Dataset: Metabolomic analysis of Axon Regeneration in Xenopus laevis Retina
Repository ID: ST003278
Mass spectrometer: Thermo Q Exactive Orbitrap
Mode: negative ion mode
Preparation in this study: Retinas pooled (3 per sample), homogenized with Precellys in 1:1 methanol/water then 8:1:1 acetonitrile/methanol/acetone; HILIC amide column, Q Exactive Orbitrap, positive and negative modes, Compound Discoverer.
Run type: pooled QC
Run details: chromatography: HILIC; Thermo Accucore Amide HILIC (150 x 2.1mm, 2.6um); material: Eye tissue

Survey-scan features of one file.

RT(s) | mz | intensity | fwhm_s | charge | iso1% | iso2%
334 | 423.2070 | 2.9e3 | 17 | - | - | -
334 | 112.9522 | 2.0e3 | 27 | - | - | -
334 | 91.8756 | 1.7e3 | 14 | - | - | -
336 | 293.0492 | 1.6e4 | 37 | - | - | -
336 | 220.0492 | 1.3e4 | 12 | - | - | -
336 | 197.9393 | 5.6e3 | 14 | - | - | -
336 | 222.7902 | 4.9e3 | 10 | - | - | -
336 | 269.0379 | 3.5e3 | 16 | - | - | -
336 | 222.0463 | 3.5e3 | 18 | - | - | -
336 | 161.0253 | 3.0e3 | 33 | - | - | -
336 | 91.0267 | 2.2e3 | 18 | - | - | -
336 | 125.0032 | 1.7e3 | 25 | - | - | -
338 | 179.0553 | 8.2e4 | 32 | 1 | 6 | -
338 | 185.0755 | 6.4e4 | 12 | - | - | -
338 | 223.0496 | 5.6e4 | 16 | - | - | -
338 | 104.9526 | 5.0e4 | 14 | - | - | -
338 | 135.0288 | 4.3e4 | 14 | - | - | -
338 | 264.9345 | 2.7e4 | 29 | - | - | -
338 | 91.0004 | 2.6e4 | 12 | - | - | -
338 | 181.9652 | 2.2e4 | 30 | - | - | -
338 | 230.0781 | 1.8e4 | 32 | - | - | -
338 | 299.0692 | 1.8e4 | 33 | - | - | -
338 | 254.9055 | 1.3e4 | 32 | - | - | -
338 | 207.9683 | 1.2e4 | 16 | - | - | -
338 | 94.9238 | 1.1e4 | 14 | - | - | -
338 | 161.0446 | 8.1e3 | 18 | - | - | -
338 | 255.0722 | 7.1e3 | 18 | - | - | -
338 | 162.9116 | 6.8e3 | 20 | - | - | -
338 | 119.9458 | 6.6e3 | 20 | - | - | -
338 | 183.9624 | 6.6e3 | 28 | - | - | -
338 | 167.0647 | 6.3e3 | 29 | - | - | -
338 | 101.0231 | 5.5e3 | 21 | - | - | -
338 | 304.0709 | 5.1e3 | 12 | - | - | -
338 | 245.0971 | 4.7e3 | 27 | - | - | -
338 | 244.8767 | 4.7e3 | 20 | - | - | -
338 | 256.9026 | 4.3e3 | 28 | - | - | -
338 | 299.0984 | 4.1e3 | 29 | - | - | -
338 | 275.9562 | 4.1e3 | 23 | - | - | -
338 | 198.9445 | 3.5e3 | 25 | - | - | -
338 | 310.0911 | 3.4e3 | 19 | - | - | -
